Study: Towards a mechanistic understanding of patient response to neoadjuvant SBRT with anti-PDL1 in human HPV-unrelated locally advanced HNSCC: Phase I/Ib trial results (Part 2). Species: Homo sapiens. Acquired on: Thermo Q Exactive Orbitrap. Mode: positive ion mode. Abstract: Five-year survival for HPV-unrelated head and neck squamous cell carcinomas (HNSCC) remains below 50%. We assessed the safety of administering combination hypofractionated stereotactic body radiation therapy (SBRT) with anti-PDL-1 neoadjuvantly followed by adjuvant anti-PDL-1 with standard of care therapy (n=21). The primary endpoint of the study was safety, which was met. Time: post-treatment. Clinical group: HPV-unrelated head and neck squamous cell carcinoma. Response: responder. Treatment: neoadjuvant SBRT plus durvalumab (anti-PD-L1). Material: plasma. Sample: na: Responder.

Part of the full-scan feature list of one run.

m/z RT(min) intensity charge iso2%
219.101 1.90 4.5e6 1 -
191.106 1.90 3.6e6 1 -
241.227 1.90 2.4e6 1 -
518.321 1.90 1.9e6 1 -
259.094 1.90 1.7e6 1 -
334.058 1.90 1.6e6 - -
273.169 1.90 1.4e6 1 -
473.216 1.90 1.3e6 1 -
97.076 1.90 1.3e6 - -
391.196 1.90 1.2e6 1 -
335.055 1.90 1.2e6 - -
436.253 1.90 9.3e5 1 -
342.264 1.90 7.5e5 1 -
530.134 1.90 5.5e5 1 -
274.274 1.90 4.9e6 1 -
441.226 1.90 8.3e5 - -
240.159 1.91 1.3e7 1 -
205.122 1.91 1.2e7 1 -
159.117 1.91 4.5e6 1 -
163.075 1.91 1.2e6 1 -
459.237 1.91 1.1e6 1 -
427.247 1.91 7.1e5 - -
223.133 1.91 6.6e5 - -
524.370 1.91 6.6e5 - -
222.149 1.91 6.5e5 - -
177.127 1.91 4.2e6 1 -
445.258 1.91 1.4e6 1 -
84.057 1.91 9.1e5 - -
378.212 1.92 4.4e7 1 3
361.185 1.92 3.7e7 1 3
215.128 1.92 1.7e7 1 -
383.167 1.92 1.4e7 1 3
343.175 1.92 6.7e6 1 2
703.574 1.92 1.6e6 - -
406.243 1.92 1.1e6 1 -
418.102 1.92 7.8e5 - -
417.105 1.92 7.6e5 - -
743.345 1.92 7.5e5 1 -
738.390 1.92 5.5e5 1 -
144.982 1.93 2.0e8 1 46
103.955 1.93 7.0e6 1 41
122.096 1.93 1.6e6 1 -
145.979 1.93 1.3e6 - -
512.334 1.93 6.8e5 1 -
147.977 1.93 6.6e5 - -
522.355 1.94 7.6e6 1 -
758.569 1.94 3.2e6 1 -
782.569 1.94 2.3e6 1 -
760.583 1.94 1.3e6 1 11
786.600 1.94 1.2e6 1 17
230.248 1.94 8.7e5 1 -
704.577 1.94 6.7e5 1 8
169.086 1.94 6.9e5 - -
247.144 1.94 6.5e5 1 -
441.209 1.95 4.5e6 1 4
464.285 1.95 8.0e5 1 -
436.253 1.96 1.1e7 1 4
401.216 1.96 6.4e6 1 3
419.227 1.96 2.7e6 1 -
111.020 1.97 1.7e6 - -
400.196 1.97 5.4e5 - -
564.301 2.00 2.4e6 1 7
547.274 2.00 8.0e5 1 -
569.256 2.00 7.9e5 1 -
304.299 2.00 7.6e5 1 -
464.284 2.02 5.5e5 1 -
592.332 2.04 1.1e6 1 8
451.229 2.25 7.9e5 1 -
446.274 2.25 7.5e5 1 4
324.326 2.67 7.1e5 1 2
144.982 3.74 9.7e6 1 45
105.042 3.74 9.2e5 1 -
111.039 3.79 5.6e5 - -
94.045 3.79 3.0e6 - -
114.017 3.80 1.2e7 - -
109.522 3.80 8.9e6 - -
102.034 3.80 8.8e6 - -
205.017 3.80 8.0e6 1 -
89.507 3.80 7.9e6 - -
115.015 3.80 6.5e6 - -
102.509 3.80 4.8e6 - -
116.015 3.80 4.5e6 - -
111.521 3.80 4.3e6 - -
90.507 3.80 4.2e6 - -
213.011 3.80 3.4e6 1 52
163.990 3.80 3.2e6 - -
93.504 3.80 3.1e6 - -
171.985 3.80 3.1e6 1 59
103.507 3.80 2.7e6 - -
94.502 3.80 1.8e6 - -
181.988 3.80 1.8e6 - -
139.018 3.80 1.8e6 - -
104.507 3.80 1.7e6 - -
167.013 3.80 1.7e6 - -
122.547 3.80 1.5e6 - -
524.370 3.80 1.2e6 - -
217.007 3.80 1.1e6 - -
89.008 3.80 9.9e5 - -
123.040 3.80 9.7e5 1 14
81.520 3.80 8.9e5 - -
786.600 3.80 8.8e5 - -
114.519 3.80 8.5e5 - -
90.526 3.80 7.7e5 - -
102.535 3.80 6.5e5 - -
115.516 3.80 5.7e5 - -
195.020 3.80 5.4e5 - -
497.342 3.80 5.3e5 - -
175.980 3.81 9.8e5 - -
131.533 3.81 2.4e7 - -
207.017 3.81 7.7e6 1 38
190.979 3.81 6.2e6 - -
192.976 3.81 3.5e6 - -
112.519 3.81 2.6e6 - -
130.522 3.81 2.5e6 - -
758.569 3.81 2.5e6 1 28
194.975 3.81 2.3e6 1 -
180.950 3.81 1.9e6 - -
162.984 3.81 1.8e6 - -
496.339 3.81 1.8e6 - -
143.981 3.81 1.5e6 - -
136.062 3.81 1.4e6 - -
166.989 3.81 1.3e6 - -
95.502 3.81 1.2e6 - -
221.977 3.81 1.1e6 - -
124.956 3.81 1.1e6 - -
164.981 3.81 9.7e5 - -
133.033 3.81 9.5e5 - -
406.747 3.81 9.4e5 2 -
223.974 3.81 9.1e5 - -
703.574 3.81 8.8e5 1 -
98.961 3.81 8.4e5 - -
165.991 3.81 7.4e5 - -
165.983 3.81 7.0e5 - -
68.993 3.81 6.3e5 - -
399.763 3.81 6.1e5 2 -
166.980 3.81 6.1e5 - -
296.146 3.81 5.6e5 2 -
90.008 3.81 5.4e5 - -
83.060 3.82 1.0e8 1 -
111.020 3.82 8.4e7 - -
112.018 3.82 3.4e7 1 -
139.988 3.82 3.3e7 1 40
140.986 3.82 1.4e7 1 3
185.983 3.82 1.3e7 1 1
181.014 3.82 1.2e7 1 35
84.081 3.82 1.2e7 1 -
132.531 3.82 9.1e6 - -
184.985 3.82 8.2e6 - -
208.015 3.82 7.8e6 1 2
223.988 3.82 5.4e6 - -
186.981 3.82 3.0e6 - -
132.035 3.82 2.4e6 - -
226.012 3.82 2.4e6 - -
91.504 3.82 2.1e6 - -
182.947 3.82 1.6e6 1 43
149.988 3.82 1.4e6 - -
133.530 3.82 1.2e6 - -
108.023 3.82 1.1e6 - -
228.007 3.82 9.9e5 - -
178.991 3.82 9.9e5 - -
150.996 3.82 9.8e5 - -
108.067 3.82 8.7e5 - -
97.076 3.82 7.0e5 - -
182.022 3.82 5.9e5 - -
89.507 3.82 1.1e7 - -
215.984 3.82 3.1e6 - -
217.979 3.82 2.2e6 - -
182.012 3.82 1.1e6 - -
172.975 3.82 1.1e6 - -
112.518 3.82 8.5e5 - -
219.976 3.82 6.9e5 - -
160.984 3.82 6.7e5 - -
119.014 3.82 6.4e5 - -
84.064 3.83 4.9e6 - -
100.011 3.84 1.3e7 - -
113.017 3.84 5.3e6 - -
88.509 3.84 8.7e5 - -
346.009 3.84 5.6e5 - -
110.519 3.85 1.0e6 - -
111.519 3.85 8.7e7 1 -
91.006 3.85 8.1e6 - -
112.020 3.85 7.1e6 - -
130.533 3.85 4.5e6 - -
132.032 3.85 1.3e6 - -
100.513 3.85 8.6e5 - -
68.993 3.85 6.2e5 - -
157.988 3.86 1.8e7 1 1
156.991 3.86 1.3e7 1 40
199.015 3.86 1.2e7 1 -
216.981 3.86 6.6e6 1 29
175.954 3.86 2.7e6 - -
174.957 3.86 2.5e6 - -
227.010 3.86 2.1e6 - -
198.017 3.86 2.0e6 - -
176.953 3.86 1.2e6 - -
200.012 3.86 9.5e5 - -
285.908 3.86 7.0e5 - -
91.505 3.89 1.3e6 - -
177.952 3.89 8.8e5 - -
77.999 3.89 5.5e5 - -
